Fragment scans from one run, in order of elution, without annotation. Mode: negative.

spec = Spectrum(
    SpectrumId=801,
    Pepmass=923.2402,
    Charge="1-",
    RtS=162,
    ms2=[(89.0414, 43), (223.0285, 2), (281.0158, 19), (282.9942, 7), (299.0256, 11), (339.0039, 8), (355.0355, 6), (357.0099, 2), (371.0661, 100), (375.0259, 2), (389.0765, 2), (445.0835, 12), (461.1159, 33)]
)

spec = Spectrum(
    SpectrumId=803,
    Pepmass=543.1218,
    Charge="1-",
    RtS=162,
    ms2=[(89.0414, 74), (162.9090, 27), (338.9994, 29), (371.0665, 100)]
)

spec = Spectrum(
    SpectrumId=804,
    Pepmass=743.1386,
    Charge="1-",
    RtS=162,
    ms2=[(67.9164, 23), (89.0416, 49), (371.0628, 29), (402.8520, 31), (491.0016, 100), (504.5609, 32), (550.6786, 31)]
)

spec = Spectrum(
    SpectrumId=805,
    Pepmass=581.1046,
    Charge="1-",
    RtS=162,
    ms2=[(74.9897, 10), (89.0414, 43), (91.0207, 30), (165.0398, 14), (223.0280, 42), (282.9955, 20), (284.2194, 11), (299.0256, 19), (340.9824, 98), (356.0862, 12), (369.7815, 12), (398.9681, 17), (415.0026, 23), (431.0337, 57), (449.0470, 18), (490.9994, 41), (521.0845, 100)]
)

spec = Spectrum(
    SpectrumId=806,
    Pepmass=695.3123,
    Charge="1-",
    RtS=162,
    ms2=[(59.0124, 100), (70.0371, 7), (83.0236, 32), (187.9789, 10), (695.3163, 30)]
)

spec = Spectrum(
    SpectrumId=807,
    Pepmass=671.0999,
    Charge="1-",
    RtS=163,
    ms2=[(61.9191, 3), (70.9419, 3), (164.0925, 3), (263.2968, 4), (491.0000, 100), (491.0676, 7)]
)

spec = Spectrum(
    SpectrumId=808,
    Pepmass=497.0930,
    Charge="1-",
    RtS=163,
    ms2=[(75.0004, 83), (85.9085, 84), (105.9995, 89), (304.2216, 100), (360.0954, 98)]
)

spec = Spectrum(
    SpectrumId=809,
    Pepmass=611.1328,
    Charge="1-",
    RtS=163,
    ms2=[(66.0068, 3), (85.0266, 4), (89.0413, 28), (254.7240, 4), (282.9946, 13), (340.9825, 79), (342.9628, 7), (344.8318, 5), (398.9703, 9), (415.0027, 22), (431.0313, 34), (433.0116, 5), (449.0441, 6), (463.2657, 6), (518.0917, 4), (521.0834, 100)]
)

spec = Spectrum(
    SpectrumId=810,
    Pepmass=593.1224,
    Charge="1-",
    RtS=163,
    ms2=[(51.9706, 9), (89.0415, 100), (94.9228, 12), (148.0318, 10), (198.9138, 13), (232.7619, 10), (340.9832, 30), (342.9612, 15), (415.0010, 17), (431.0320, 22), (545.3989, 11), (593.1251, 33)]
)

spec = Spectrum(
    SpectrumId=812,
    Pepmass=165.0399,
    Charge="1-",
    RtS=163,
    ms2=[(74.9893, 6), (91.0206, 4), (92.9999, 6), (149.0085, 100), (165.0399, 15)]
)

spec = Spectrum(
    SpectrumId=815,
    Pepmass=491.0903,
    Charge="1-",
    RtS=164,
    ms2=[(98.9257, 15), (122.8414, 19), (151.8982, 15), (268.9435, 46), (340.9823, 19), (342.9627, 85), (358.9942, 76), (377.0046, 22), (397.9661, 18), (412.6527, 14), (449.0439, 100), (491.0919, 39)]
)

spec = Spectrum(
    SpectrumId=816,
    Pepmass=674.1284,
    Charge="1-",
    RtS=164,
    ms2=[(61.9869, 100), (116.9155, 6), (182.1778, 6), (270.8036, 7), (272.8595, 6), (492.0023, 10), (492.9965, 11), (493.9994, 24), (629.6465, 6)]
)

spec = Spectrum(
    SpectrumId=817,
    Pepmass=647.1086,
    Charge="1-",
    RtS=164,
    ms2=[(89.0415, 22), (164.0952, 14), (332.2977, 16), (340.9836, 40), (341.2949, 16), (431.0345, 18), (521.0860, 100), (532.7344, 16), (542.2245, 15), (613.5317, 15)]
)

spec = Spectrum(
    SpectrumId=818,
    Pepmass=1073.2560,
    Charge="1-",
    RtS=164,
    ms2=[(105.1260, 11), (340.9822, 41), (431.0331, 28), (521.0821, 100), (721.1796, 15), (760.7892, 15), (885.7118, 14)]
)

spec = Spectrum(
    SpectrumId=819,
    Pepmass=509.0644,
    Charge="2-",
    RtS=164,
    ms2=[(51.8401, 8), (53.5967, 7), (83.1701, 9), (89.0414, 62), (105.7205, 9), (249.7898, 12), (268.9428, 21), (282.0154, 12), (283.0141, 11), (342.9627, 27), (357.0279, 10), (358.9909, 19), (360.2187, 9), (371.0690, 13), (372.0698, 17), (373.0631, 97), (391.0075, 11), (391.9543, 10), (418.9604, 100), (447.0847, 13), (449.0405, 61), (463.1168, 17)]
)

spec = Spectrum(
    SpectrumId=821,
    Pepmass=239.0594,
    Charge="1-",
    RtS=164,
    ms2=[(74.9893, 3), (91.0207, 11), (223.0280, 100)]
)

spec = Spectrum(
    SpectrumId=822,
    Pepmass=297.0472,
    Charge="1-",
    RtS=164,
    ms2=[(74.9894, 3), (93.0000, 3), (149.0085, 69), (223.0284, 4), (264.9848, 42), (281.0161, 27), (282.9958, 6), (297.0473, 100)]
)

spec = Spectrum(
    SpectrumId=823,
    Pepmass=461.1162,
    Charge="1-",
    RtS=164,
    ms2=[(89.0414, 81), (223.0280, 3), (264.9854, 3), (281.0159, 28), (282.9945, 7), (339.0034, 16), (355.0349, 8), (357.0152, 3), (371.0663, 100), (445.0849, 10), (461.1172, 4)]
)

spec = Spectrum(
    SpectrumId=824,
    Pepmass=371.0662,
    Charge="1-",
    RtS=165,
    ms2=[(89.0414, 100), (149.0084, 13), (223.0280, 39), (264.9847, 3), (281.0161, 11), (311.1010, 3), (339.0016, 7), (371.0639, 12)]
)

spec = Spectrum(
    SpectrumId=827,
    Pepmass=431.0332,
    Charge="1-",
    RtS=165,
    ms2=[(89.0414, 31), (122.0836, 15), (137.8760, 15), (149.0088, 18), (156.0808, 15), (228.8595, 20), (282.9955, 100), (299.0255, 34), (319.0666, 15), (340.9838, 25), (341.0738, 25), (398.9727, 17), (431.0293, 24)]
)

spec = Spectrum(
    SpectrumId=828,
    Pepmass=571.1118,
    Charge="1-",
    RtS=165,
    ms2=[(62.8064, 81), (82.3602, 86), (102.5799, 89), (104.9117, 93), (215.2620, 90), (263.8783, 100)]
)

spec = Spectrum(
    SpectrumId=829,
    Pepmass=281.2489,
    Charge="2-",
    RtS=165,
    ms2=[(59.8781, 6), (61.7410, 6), (72.6079, 6), (95.9140, 7), (96.5664, 6), (238.9999, 8), (281.2488, 100)]
)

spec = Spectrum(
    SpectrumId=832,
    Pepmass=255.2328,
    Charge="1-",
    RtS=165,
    ms2=[(255.2329, 100)]
)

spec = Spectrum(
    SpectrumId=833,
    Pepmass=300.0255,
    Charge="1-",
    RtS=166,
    ms2=[(72.8819, 6), (104.8902, 6), (149.0081, 8), (150.0087, 10), (151.0054, 10), (267.9851, 14), (283.9948, 100), (284.0195, 8)]
)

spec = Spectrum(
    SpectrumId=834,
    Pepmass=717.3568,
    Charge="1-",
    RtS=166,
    ms2=[(89.0414, 39), (255.2330, 44), (361.1002, 18), (371.0658, 100), (461.1194, 29)]
)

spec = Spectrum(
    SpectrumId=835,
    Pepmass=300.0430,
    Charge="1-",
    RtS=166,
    ms2=[(123.9065, 5), (149.0084, 8), (150.0087, 13), (151.0057, 9), (182.1262, 6), (209.9762, 12), (267.9607, 9), (267.9861, 12), (282.9940, 6), (283.1960, 6), (283.9951, 100)]
)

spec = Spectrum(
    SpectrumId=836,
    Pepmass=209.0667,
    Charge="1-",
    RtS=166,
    ms2=[(64.0544, 2), (68.4375, 2), (70.2326, 2), (90.4008, 3), (92.8563, 3), (100.2354, 3), (100.6786, 3), (149.0085, 100), (167.0193, 6)]
)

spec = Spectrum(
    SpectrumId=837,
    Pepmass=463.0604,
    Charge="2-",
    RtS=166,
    ms2=[(89.0414, 83), (90.0401, 6), (90.0453, 3), (91.0383, 13), (266.9822, 2), (281.0161, 10), (282.0171, 7), (283.0150, 19), (284.9933, 6), (339.0031, 3), (341.0013, 16), (357.0337, 6), (359.0114, 3), (371.0660, 17), (372.0670, 12), (373.0642, 100), (447.0833, 13)]
)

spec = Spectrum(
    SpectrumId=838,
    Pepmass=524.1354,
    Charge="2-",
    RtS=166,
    ms2=[(59.0125, 38), (61.9869, 51), (81.8783, 12), (89.0415, 100), (90.0407, 21), (163.2037, 14), (203.6389, 13), (228.3637, 13), (340.9836, 17), (341.9846, 51), (342.9846, 72), (343.9836, 95), (345.9564, 14), (372.0690, 14), (373.0637, 18), (374.0652, 57), (401.9692, 31), (418.0022, 23), (433.0316, 28), (434.0305, 95), (468.9755, 13), (508.0542, 18)]
)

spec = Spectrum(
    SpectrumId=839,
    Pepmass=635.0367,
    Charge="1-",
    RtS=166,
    ms2=[(83.0306, 3), (187.9920, 3), (322.1603, 3), (418.9604, 100), (491.0010, 6), (509.0089, 9)]
)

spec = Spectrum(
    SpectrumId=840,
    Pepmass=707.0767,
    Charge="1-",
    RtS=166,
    ms2=[(443.4721, 12), (491.0008, 100), (536.2000, 12), (610.8974, 13)]
)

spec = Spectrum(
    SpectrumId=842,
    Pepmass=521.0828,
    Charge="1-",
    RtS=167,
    ms2=[(59.0124, 26), (89.0414, 77), (149.0086, 5), (266.9643, 6), (268.9447, 5), (281.0162, 11), (282.9951, 31), (299.0257, 13), (339.0019, 7), (340.9416, 7), (340.9826, 100), (342.9630, 9), (371.0663, 60), (398.9702, 17), (415.0013, 24), (431.0330, 45), (445.0825, 8), (449.0443, 8), (461.1178, 6), (497.2492, 3), (505.0532, 12), (521.0822, 64)]
)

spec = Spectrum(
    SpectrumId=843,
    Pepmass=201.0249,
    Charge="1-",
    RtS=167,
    ms2=[(59.0124, 100), (157.0344, 4), (159.0140, 5), (201.0251, 11)]
)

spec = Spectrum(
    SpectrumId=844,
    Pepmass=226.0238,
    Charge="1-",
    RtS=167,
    ms2=[(74.9892, 1), (75.9890, 1), (76.9861, 2), (92.9998, 3), (93.9990, 1), (94.9967, 2), (120.8597, 1), (150.0087, 2), (174.9384, 1), (209.9942, 3), (226.0260, 100)]
)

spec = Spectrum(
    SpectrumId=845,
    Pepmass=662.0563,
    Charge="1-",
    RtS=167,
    ms2=[(50.5325, 6), (52.8076, 6), (61.9869, 100), (80.6926, 7), (80.7029, 7), (90.5115, 7), (102.3466, 7), (103.0357, 6), (112.5779, 7), (626.2484, 9)]
)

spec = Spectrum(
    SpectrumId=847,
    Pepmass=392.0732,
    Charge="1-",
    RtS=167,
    ms2=[(88.8662, 15), (251.1829, 17), (283.9941, 17), (284.9908, 34), (285.9930, 53), (300.0313, 20), (301.0240, 46), (302.0247, 100), (322.8800, 18), (376.0420, 16)]
)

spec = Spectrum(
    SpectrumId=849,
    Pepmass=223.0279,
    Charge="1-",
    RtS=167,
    ms2=[(74.9893, 4), (92.9999, 2), (149.0088, 3), (206.9961, 2), (223.0280, 100)]
)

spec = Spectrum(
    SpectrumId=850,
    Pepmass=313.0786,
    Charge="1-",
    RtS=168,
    ms2=[(74.9893, 14), (91.0207, 100), (93.0000, 11), (297.0480, 2)]
)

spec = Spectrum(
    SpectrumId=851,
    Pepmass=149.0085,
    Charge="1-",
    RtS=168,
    ms2=[(74.9893, 6), (93.0000, 7), (136.9722, 1), (149.0085, 100)]
)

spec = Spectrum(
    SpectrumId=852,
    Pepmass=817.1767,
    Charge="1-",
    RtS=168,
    ms2=[(89.0413, 100), (100.8865, 45), (277.1743, 39), (310.3445, 48), (340.1316, 48), (492.9969, 53), (617.4194, 56)]
)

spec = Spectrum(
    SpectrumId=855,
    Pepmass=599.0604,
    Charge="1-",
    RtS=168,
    ms2=[(57.9737, 2), (283.1565, 3), (298.1107, 3), (385.7972, 4), (418.9025, 5), (418.9597, 100), (490.9991, 8), (558.7688, 3)]
)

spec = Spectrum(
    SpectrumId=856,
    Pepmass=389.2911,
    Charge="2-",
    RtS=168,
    ms2=[(59.0124, 20), (149.0082, 4), (165.0401, 2), (208.9758, 33), (266.9638, 10), (281.0159, 2), (282.9953, 60), (283.9948, 2), (299.0266, 100), (300.0280, 4), (301.0061, 9), (317.0376, 2), (373.0448, 4)]
)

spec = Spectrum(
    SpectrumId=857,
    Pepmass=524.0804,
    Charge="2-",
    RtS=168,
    ms2=[(59.0122, 41), (61.9869, 32), (77.7731, 10), (89.0415, 60), (91.0383, 19), (91.3465, 10), (92.1588, 17), (285.9910, 10), (341.9853, 36), (342.9806, 33), (343.9835, 57), (372.0654, 16), (373.0649, 20), (374.0657, 60), (401.9657, 12), (417.9986, 14), (432.0308, 10), (434.0301, 45), (452.0306, 10), (462.6902, 9), (464.1170, 9), (524.0811, 100)]
)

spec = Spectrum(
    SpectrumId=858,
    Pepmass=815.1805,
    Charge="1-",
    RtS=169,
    ms2=[(89.0414, 100), (428.8295, 25), (491.0018, 69), (563.0381, 32), (811.0871, 27), (811.6584, 29)]
)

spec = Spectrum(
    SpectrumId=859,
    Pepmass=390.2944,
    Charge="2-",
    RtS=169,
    ms2=[(59.0124, 14), (94.4731, 2), (97.0366, 3), (149.0086, 3), (174.9975, 2), (176.1255, 2), (208.9758, 24), (209.9761, 21), (266.9646, 5), (267.9645, 9), (282.9952, 24), (283.9957, 62), (284.9926, 5), (299.0267, 33), (300.0271, 100), (301.0252, 7), (302.0058, 10), (318.0389, 5), (374.0463, 5)]
)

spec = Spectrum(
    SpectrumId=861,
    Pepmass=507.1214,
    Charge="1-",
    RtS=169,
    ms2=[(89.0414, 56), (215.9962, 2), (281.0160, 20), (282.9964, 5), (299.0271, 9), (339.0038, 11), (355.0371, 5), (371.0661, 100), (375.0269, 3), (416.9822, 4), (445.0833, 11), (461.1172, 19)]
)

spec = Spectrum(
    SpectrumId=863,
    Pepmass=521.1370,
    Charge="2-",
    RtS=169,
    ms2=[(59.0124, 43), (89.0414, 86), (208.9771, 4), (268.9414, 6), (281.0158, 15), (282.9952, 29), (299.0274, 16), (339.0047, 12), (340.9829, 96), (342.9630, 12), (355.0345, 4), (357.0151, 4), (371.0659, 100), (398.9682, 14), (415.0027, 25), (431.0332, 44), (432.5350, 4), (445.0873, 9), (449.0428, 4), (461.1174, 12), (505.0512, 5), (539.0953, 4)]
)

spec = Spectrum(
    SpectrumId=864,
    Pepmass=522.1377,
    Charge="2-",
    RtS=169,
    ms2=[(59.0124, 46), (89.0415, 100), (90.0404, 8), (281.0167, 9), (282.0161, 14), (282.9961, 13), (283.9957, 23), (299.0276, 8), (300.0267, 19), (340.9829, 56), (341.9830, 98), (342.9619, 8), (343.9639, 7), (371.0649, 26), (372.0669, 89), (399.9709, 17), (416.0016, 25), (431.0338, 10), (432.0334, 63), (446.0857, 10), (462.1167, 17), (506.0526, 14)]
)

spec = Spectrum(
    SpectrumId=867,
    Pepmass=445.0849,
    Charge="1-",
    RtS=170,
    ms2=[(89.0414, 100), (163.0606, 3), (264.9854, 2), (282.9950, 12), (339.0040, 7), (355.0351, 41), (357.0137, 8), (445.0853, 45)]
)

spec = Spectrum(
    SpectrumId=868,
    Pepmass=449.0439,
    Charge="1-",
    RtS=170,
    ms2=[(89.0416, 16), (173.8524, 9), (195.0260, 9), (268.9431, 92), (282.9940, 17), (299.0265, 12), (340.9836, 13), (342.9616, 100), (358.9910, 70), (360.9774, 12), (377.0060, 20), (433.0215, 13), (449.0429, 94)]
)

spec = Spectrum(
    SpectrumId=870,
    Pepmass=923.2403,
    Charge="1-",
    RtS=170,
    ms2=[(89.0414, 39), (281.0160, 15), (282.9950, 6), (299.0265, 11), (339.0037, 9), (355.0335, 6), (371.0662, 100), (389.0798, 2), (445.0849, 11), (461.1161, 35)]
)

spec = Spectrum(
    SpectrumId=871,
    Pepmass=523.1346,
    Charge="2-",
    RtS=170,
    ms2=[(59.0124, 49), (89.0415, 100), (91.0383, 16), (149.0083, 9), (283.9958, 12), (284.9929, 20), (301.0253, 15), (340.9794, 32), (341.9835, 23), (342.9836, 81), (344.9605, 10), (371.0673, 15), (372.0668, 15), (373.0643, 87), (400.9676, 19), (417.0007, 34), (432.0336, 9), (433.0318, 49), (447.0865, 16), (451.0361, 9), (463.1149, 17), (507.0494, 16)]
)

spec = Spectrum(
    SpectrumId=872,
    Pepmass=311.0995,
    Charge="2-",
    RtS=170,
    ms2=[(62.4595, 11), (65.2730, 10), (75.1796, 11), (75.6182, 12), (78.4143, 12), (81.6579, 11), (89.0413, 93), (92.0733, 11), (97.1003, 11), (101.4579, 11), (106.4305, 12), (106.9926, 11), (127.2397, 12), (127.2900, 13), (135.8608, 13), (146.3796, 12), (152.3253, 12), (201.9378, 12), (223.0276, 16), (279.0376, 22), (311.1007, 100)]
)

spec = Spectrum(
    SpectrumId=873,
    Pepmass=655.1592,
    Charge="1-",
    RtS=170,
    ms2=[(63.0807, 15), (91.0205, 100), (92.0957, 16), (165.0395, 28), (223.0277, 31), (237.0560, 22), (435.1498, 20), (552.3476, 23)]
)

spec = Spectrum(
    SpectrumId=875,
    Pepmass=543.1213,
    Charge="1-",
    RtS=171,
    ms2=[(89.0415, 38), (125.9685, 10), (324.1813, 10), (369.9967, 11), (371.0658, 100), (445.0836, 17), (461.1200, 16)]
)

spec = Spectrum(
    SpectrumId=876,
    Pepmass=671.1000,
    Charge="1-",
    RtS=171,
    ms2=[(89.0414, 2), (491.0000, 100)]
)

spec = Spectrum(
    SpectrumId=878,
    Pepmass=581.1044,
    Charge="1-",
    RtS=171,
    ms2=[(59.0124, 44), (76.0333, 10), (89.0413, 27), (97.0753, 11), (104.8738, 12), (159.8461, 11), (282.9961, 49), (299.0266, 100), (340.9825, 51), (431.0328, 40), (491.0007, 88), (521.0847, 87)]
)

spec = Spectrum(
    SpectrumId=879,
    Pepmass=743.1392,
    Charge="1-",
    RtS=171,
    ms2=[(61.0682, 10), (89.0414, 65), (332.8672, 10), (452.6788, 11), (462.9521, 11), (472.4109, 10), (491.0008, 100), (563.0386, 17), (653.0911, 23)]
)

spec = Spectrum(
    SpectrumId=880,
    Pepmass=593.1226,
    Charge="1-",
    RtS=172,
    ms2=[(50.9306, 3), (51.0031, 3), (63.9175, 4), (89.0414, 100), (121.8333, 5), (141.1242, 4), (340.9835, 15), (415.0034, 6), (431.0342, 10), (590.6357, 5), (593.1248, 36)]
)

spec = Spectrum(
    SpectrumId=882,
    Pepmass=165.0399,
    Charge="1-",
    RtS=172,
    ms2=[(74.9893, 7), (91.0207, 5), (93.0000, 6), (149.0085, 100), (165.0400, 15)]
)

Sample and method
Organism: Homo sapiens
MS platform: Thermo Scientific Q Exactive Orbitrap
Clinical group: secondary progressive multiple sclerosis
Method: lipidomics negative mode
Treatment: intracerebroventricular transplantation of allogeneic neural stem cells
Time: run-in end (before transplantation)
Material: cerebrospinal fluid
Run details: time group: REND
Project: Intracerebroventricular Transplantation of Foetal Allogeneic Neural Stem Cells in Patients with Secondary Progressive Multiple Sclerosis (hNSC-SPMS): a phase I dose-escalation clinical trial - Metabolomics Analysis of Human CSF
